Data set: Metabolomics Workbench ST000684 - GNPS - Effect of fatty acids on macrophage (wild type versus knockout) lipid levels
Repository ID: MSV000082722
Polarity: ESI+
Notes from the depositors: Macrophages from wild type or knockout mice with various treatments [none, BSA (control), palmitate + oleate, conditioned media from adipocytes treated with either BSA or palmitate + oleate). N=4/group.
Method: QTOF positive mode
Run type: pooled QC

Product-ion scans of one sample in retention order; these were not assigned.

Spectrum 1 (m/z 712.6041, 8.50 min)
strong (>30%): 677.5685
medium (5-30%): 339.2833 369.3556 413.3166 413.3407 605.5547 654.6238 663.6362
weak (<5%): 88.1113 267.2533 267.2700 341.3107 605.5266 645.6219 695.4321 695.5745

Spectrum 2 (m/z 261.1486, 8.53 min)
strong (>30%): 98.9746 139.9994 141.0056 159.0313 160.0325 201.0581
medium (5-30%): 55.9969 89.0605 99.9758 99.9849 140.9635 160.0056 201.0724 220.0627
weak (<5%): 244.1549

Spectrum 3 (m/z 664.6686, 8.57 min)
strong (>30%): 646.6412 664.6636
medium (5-30%): 59.0621 278.2832 279.2863 370.3527 496.2710 552.3281 608.3947 628.6340 629.5391
weak (<5%): 267.2862 280.2877 295.2290 296.2846 297.2952 369.3364 369.3587 377.2401 383.1383 440.2126 495.2661 549.4876 551.3190 606.6382 647.5695 647.6686 647.6906

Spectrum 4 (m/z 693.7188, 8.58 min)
strong (>30%): 579.5383 658.5856 693.7185
medium (5-30%): 88.1114 262.2539 302.1407 396.3586 413.2692 414.2673 415.2750 606.6198 625.6160 630.6306 648.6382 676.5643 676.6332
weak (<5%): 283.2795 301.1347 301.1520 302.1537 303.1465 338.2777 369.3528 395.3618 578.5230 631.6351 676.5392 676.6036

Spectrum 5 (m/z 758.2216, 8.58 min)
strong (>30%): 758.2242
medium (5-30%): 281.0520 341.0206 355.0717 415.0398 429.0908 503.1084
weak (<5%): 147.0639 184.0737 207.0316 221.0848 267.0006 295.1025 326.9683 400.9836 475.0093 741.1925

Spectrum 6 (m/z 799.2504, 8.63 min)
strong (>30%): 799.2504
medium (5-30%): 59.0625 149.0223 184.0684 391.2852 392.2866 659.6093 695.6379
weak (<5%): 150.0198 167.0351 261.1528 261.2157 279.1617 280.1613 521.3292 521.4573 543.4139 543.4418 543.4691 545.4759 599.5098 659.6517 739.5237 739.5617 739.6063 781.6672 782.5590 791.0438

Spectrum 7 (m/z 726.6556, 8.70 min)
strong (>30%): 726.6453
medium (5-30%): 88.1125
weak (<5%): 59.0668 165.0896 236.2444 308.2955 310.2957 310.3125 335.1258 336.1310 357.1992 358.2095 369.3556 370.3618 371.3677 467.4088 495.4440 523.4621 523.4783 523.5040 557.5295 641.6473 658.6073 668.6300 673.6431 685.4291 685.5762 709.6080

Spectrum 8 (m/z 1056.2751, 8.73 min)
strong (>30%): 1056.2804
medium (5-30%): 355.0704 371.1032 429.0905 445.1230 603.5357 605.5612
weak (<5%): 221.0798 223.0620 281.0400 281.0538 297.0749 341.0179 415.0402 503.0973 503.1109 519.1319 593.1660 601.5349 629.5629 703.5795 778.6835 892.7664 911.7190 913.7513 973.4822 1021.7981 1052.9037

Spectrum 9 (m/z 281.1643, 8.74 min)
strong (>30%): 149.0228 150.0259 151.0278
medium (5-30%): 206.0877 207.0909 281.1656
weak (<5%): 121.0273 122.0312 123.0320 205.0864

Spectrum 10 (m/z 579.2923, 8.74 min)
strong (>30%): 301.1415
medium (5-30%): 579.2906

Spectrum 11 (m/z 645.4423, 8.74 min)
strong (>30%): 645.4444
weak (<5%): 262.2468 263.2570 345.1558 367.3335 369.3410 369.3585 589.3609 589.3803 610.5811 627.6092

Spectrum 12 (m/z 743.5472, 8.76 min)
strong (>30%): 743.5421
medium (5-30%): 308.2972 309.2998 337.2710 661.5548 702.5496 702.6051
weak (<5%): 59.0591 109.1000 257.2272 282.2772 310.3090 353.3469 399.1670 602.5143 658.6016 661.5280 690.5155 702.5228 708.4911 725.6080

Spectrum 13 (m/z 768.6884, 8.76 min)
strong (>30%): 768.6806
medium (5-30%): 88.1127
weak (<5%): 89.1165 184.0721 308.2985 309.3000 310.3132 361.2737 362.2741 467.3697 495.3836 495.4206 579.5250 579.5430 627.5441 686.6507 733.6294 750.6287 751.7187 766.2515

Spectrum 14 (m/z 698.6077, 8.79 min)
strong (>30%): 369.3522 698.6134
medium (5-30%): 370.3560 371.3611 663.5762 681.5871
weak (<5%): 147.1175 161.1325 294.2155 295.2245 581.4910 645.5643

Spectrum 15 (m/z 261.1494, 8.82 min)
strong (>30%): 98.9754 139.9980 141.0063 159.0307 160.0391 242.9727
medium (5-30%): 99.9805 140.9617 158.9959 159.9890 160.0013 200.9757 200.9957 201.0568 201.0668
weak (<5%): 54.9933 159.9662 200.0550

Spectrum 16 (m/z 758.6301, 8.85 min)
strong (>30%): 184.0712 673.6332
medium (5-30%): 281.0527 282.0535 341.0179 437.3582 439.3829 461.3541 463.3787 503.1053 504.1010 541.4258 547.4634 571.4590 573.4877 599.5034 625.5090 696.6249 741.6045 756.1329
weak (<5%): 287.2392 355.0670 411.3527 485.3691 487.3784 503.1210 597.4792 676.5610

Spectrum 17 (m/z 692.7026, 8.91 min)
strong (>30%): 301.1411 413.2666 414.2701 692.6989
medium (5-30%): 59.0621 302.1442 577.5182 657.5892 674.6630
weak (<5%): 657.5617 657.6472 674.6155 675.6589

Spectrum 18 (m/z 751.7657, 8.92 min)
strong (>30%): 102.1285 751.7628
medium (5-30%): 88.1131 632.6413 650.6514 710.3799 711.3794
weak (<5%): 59.0636 89.1163 101.1093 264.2756 282.2802 432.3438 434.3592 634.6385 634.6582 650.6277 683.6212 716.6917 733.6369 735.5381

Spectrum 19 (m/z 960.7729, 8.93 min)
strong (>30%): 599.5014 925.7264
medium (5-30%): 621.5010 623.4991 625.5144 942.7805 943.7435
weak (<5%): 267.2099 283.2033 309.2171 337.2710 339.2884 597.4696 601.5131 645.4772 645.5109 907.7087 942.7199 943.8153

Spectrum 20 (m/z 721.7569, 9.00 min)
strong (>30%): 88.1121 721.7500
medium (5-30%): 59.0628 369.3517 370.3533 397.2719 634.6469 635.6584 686.6127
weak (<5%): 317.2188 337.2724 347.2866 369.3272 424.3833 451.2315 576.5132 580.5333 653.6576 686.5516 704.6294 704.6763 704.7081

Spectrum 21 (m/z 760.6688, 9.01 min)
strong (>30%): 463.3784 599.5035 743.6160
medium (5-30%): 184.0718 461.3630 465.3916 489.3968 517.4249 543.4437 571.4732 573.4896
weak (<5%): 261.2186 263.2347 337.2744 491.4111 577.5208 675.6470 725.6133

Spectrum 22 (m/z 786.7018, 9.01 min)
strong (>30%): 184.0721 786.6993
medium (5-30%): 88.1119
weak (<5%): 207.9951 310.3044 489.4004 543.4474 685.5445 685.5720 699.5923 768.6765 769.6440

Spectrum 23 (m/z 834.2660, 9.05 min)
strong (>30%): 281.0502 355.0706 356.0709 357.0681 561.4539 589.4844 817.6931
medium (5-30%): 221.0826 222.0843 223.0841 282.0523 283.0485 341.0168 342.0183 343.0118 415.0378 417.0346 429.0901 430.0872 431.0882 505.1082 521.4574 523.4728 535.4332 549.4903 575.5063 579.1297 799.6956

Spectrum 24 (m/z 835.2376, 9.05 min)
strong (>30%): 835.2414
medium (5-30%): 355.0712 356.0693 818.6947
weak (<5%): 221.0829 281.0496 282.0510 283.0466 284.0491 341.0229 342.0152 343.0183 357.0681 358.0710 431.0967 432.0893 506.0900 506.1171 523.4760 524.4758 536.4390 561.4499 562.4572 577.5083 578.5276 589.4801 590.4860 715.4675

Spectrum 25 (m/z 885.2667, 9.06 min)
strong (>30%): 868.7181 885.2645
medium (5-30%): 184.0709 573.4843 574.4795 575.5110 576.5080 585.4481 586.4512 587.4677 588.4723 594.5267 599.5106 600.5045 601.5243 602.5151 611.4720 612.4711 614.4940 784.6001 850.6954 850.7286 867.6990 867.7508 868.7916
weak (<5%): 605.4611 613.4872 825.4708

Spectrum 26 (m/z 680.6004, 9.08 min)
strong (>30%): 369.3508 645.5619 663.4542
medium (5-30%): 367.3361 495.2640 551.3295 607.3917
weak (<5%): 59.0627 161.1324 277.2196 439.2048 662.6622

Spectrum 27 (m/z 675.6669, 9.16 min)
strong (>30%): 360.3522 640.6291
medium (5-30%): 675.6677
weak (<5%): 658.6403

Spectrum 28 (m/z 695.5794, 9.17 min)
strong (>30%): 580.5376 695.5860
medium (5-30%): 327.2449 369.3490
weak (<5%): 161.1307 309.2386 579.5203 660.6042

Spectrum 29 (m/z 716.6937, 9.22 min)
strong (>30%): 716.6942
medium (5-30%): 59.0623
weak (<5%): 460.3385 699.5632 699.5975

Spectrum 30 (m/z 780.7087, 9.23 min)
strong (>30%): 551.5113 577.5191 640.6396 745.6241
medium (5-30%): 88.1128 102.1262 222.0502 440.2638 475.3307 495.4405 521.4544 523.4722 549.4958 640.6013 679.6200 680.6362 721.4760 727.6138 745.6974 762.5654 763.6547
weak (<5%): 116.1412 265.2452 360.3447 597.4928 698.5886 718.5585 720.5276

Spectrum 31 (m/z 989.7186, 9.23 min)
strong (>30%): 711.5690
medium (5-30%): 626.5118 628.5351 901.7248 954.7533 954.7884
weak (<5%): 627.5432 894.5105 901.7458 908.5203 908.5558 954.5999 954.6395

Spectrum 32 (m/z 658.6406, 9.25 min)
strong (>30%): 640.6281
medium (5-30%): 360.3525 658.6426

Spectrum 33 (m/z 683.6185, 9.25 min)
strong (>30%): 369.3527 370.3561 648.5813
medium (5-30%): 367.3353 368.3389
weak (<5%): 147.1165 161.1315 279.2297

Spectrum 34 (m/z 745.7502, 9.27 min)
strong (>30%): 88.1125 687.5703
medium (5-30%): 184.0715 319.2272 604.5242 680.6299 713.6962 727.6967
weak (<5%): 59.0608 80.9491 88.0763 341.2076 384.3684 545.4790 603.5402 643.5802 685.5803 685.6099 687.6168 688.5566 713.7113 726.5511 727.7252

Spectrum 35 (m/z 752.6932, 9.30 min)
strong (>30%): 752.6892
medium (5-30%): 88.1124
weak (<5%): 369.3522 711.3780 717.7020

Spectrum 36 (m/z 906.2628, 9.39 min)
strong (>30%): 906.2610
medium (5-30%): 355.0693 429.0873
weak (<5%): 59.0615 147.0642 207.0318 221.0833 266.9986 281.0512 285.2205 295.1021 341.0179 369.1199 400.9903 415.0343 503.1096 577.1191 577.5197 589.5127 601.5094 603.5354 604.5394 623.4929 624.5060 870.7576 871.7615 889.2520 889.7079

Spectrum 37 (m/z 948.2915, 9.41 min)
strong (>30%): 948.2859
weak (<5%): 59.0622 931.7622 931.8138

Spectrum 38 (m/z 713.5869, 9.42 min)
strong (>30%): 439.3785 440.3816 468.4133 496.4450
medium (5-30%): 467.4096 495.4417 523.4732 524.4765
weak (<5%): 552.5070

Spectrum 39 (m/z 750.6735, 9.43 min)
strong (>30%): 750.6736
medium (5-30%): 88.1128 453.3914
weak (<5%): 451.3784 463.3766 465.4022 477.3945 479.4096 491.4130 493.4244 505.4250 507.4385 521.4514 533.4596 535.4711 549.4884 561.4827 563.5039 575.5032 589.5192 603.5291 733.6260

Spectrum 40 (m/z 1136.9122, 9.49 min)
strong (>30%): 1136.8986
medium (5-30%): 557.3819 703.5166
weak (<5%): 263.2358 329.2441 343.2570 359.2672 369.2546 385.2304 403.2433 403.2611 405.2709 417.3568 421.2606 421.2837 423.2603 423.2854 482.3710 482.3925 591.5004 617.5151 703.5814 743.6143 745.6212 746.6360 1118.9586 1119.8441 1133.2411

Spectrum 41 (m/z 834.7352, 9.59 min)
strong (>30%): 523.4725 834.7281
medium (5-30%): 88.1120 549.4896 575.5020 577.5172 603.5358 817.6953
weak (<5%): 313.2707 355.0720 521.4501 535.4325 547.4728 551.5006 561.4500 573.4864 589.4854

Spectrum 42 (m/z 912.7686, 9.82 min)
strong (>30%): 601.5187 603.5346 912.7702
medium (5-30%): 895.7396
weak (<5%): 88.1124 339.2887 575.5023 577.5178 599.5017 613.4836 615.5032 625.5183 877.7348

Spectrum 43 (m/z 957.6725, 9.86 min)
strong (>30%): 899.7065 957.6628
medium (5-30%): 875.6927
weak (<5%): 637.5143 638.5187 657.5680 798.6555 823.6502 823.7096 913.6468 940.8148

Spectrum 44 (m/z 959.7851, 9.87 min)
strong (>30%): 959.7902
medium (5-30%): 874.7021 899.6880
weak (<5%): 59.0624 575.3843 823.6815 827.6732 877.7148 899.6420 900.6696 900.7096 901.7086 901.7554

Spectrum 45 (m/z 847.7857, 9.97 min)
strong (>30%): 547.4653 548.4724 549.4792 550.4839 551.4951 552.4969 573.4783 574.4845 575.4958 576.4984 601.5109 602.5124 830.7223
medium (5-30%): 546.4578 572.4758 577.5082 578.5132 600.5067 603.5214 604.5261 812.7164
weak (<5%): 261.2166 262.2253 263.2314 599.5045

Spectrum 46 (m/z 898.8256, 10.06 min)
strong (>30%): 598.4924 599.4985 600.5070 601.5108 602.5233 603.5265 881.7520
medium (5-30%): 597.4885 863.7416
weak (<5%): 261.2207 262.2230 263.2344 264.2397 337.2717 338.2767 339.2864 340.2928 574.4905 575.4965 576.5038 577.5073 624.5045 625.5123 627.5269 880.7446 895.9058

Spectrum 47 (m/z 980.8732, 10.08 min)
strong (>30%): 980.8593
medium (5-30%): 102.1276
weak (<5%): 101.1066 207.0299 221.0846 281.0524 282.0542 295.1019 341.0180 355.0676 356.0685 415.0308 416.0270 429.0909 430.0901 503.0878 503.1119 504.1086 599.4942 799.6522 945.7949 964.2645

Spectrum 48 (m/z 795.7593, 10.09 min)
strong (>30%): 495.4411 496.4443 521.4565 522.4598 524.4756 550.4916 578.5228
medium (5-30%): 493.4258 494.4281 523.4721 549.4880 551.5029 552.5076 577.5192 606.5540 778.6946
weak (<5%): 605.5508 793.1871

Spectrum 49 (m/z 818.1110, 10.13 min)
strong (>30%): 518.5305 519.4479 521.4484 523.4759 545.4620 547.4677 551.5038 573.4806 579.5251 601.5153
medium (5-30%): 233.1883 239.2382 263.2377 519.5023 520.5447 521.4791 547.4864 549.4886 573.4996 575.5171 577.5157 579.5540 760.5797 781.8194 800.7594 801.6263 801.6816 801.7149

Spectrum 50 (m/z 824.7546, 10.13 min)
strong (>30%): 824.7551
medium (5-30%): 524.4701 525.4808 526.4805 549.4796 550.4828 551.4891 578.5105 579.5182
weak (<5%): 522.4422 522.4639 523.4610 527.4819 547.4764 548.4774 552.5016 553.4954 576.5081 577.5091 580.5228 581.5131 581.5341 597.4923 605.5339 606.5435 607.5440 807.7263

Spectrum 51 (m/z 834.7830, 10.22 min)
strong (>30%): 535.4727 537.4882 549.4880 561.4883 563.5039 575.5037
medium (5-30%): 547.4733 577.5191 589.5202 603.5358 817.7275
weak (<5%): 263.2366 591.5372
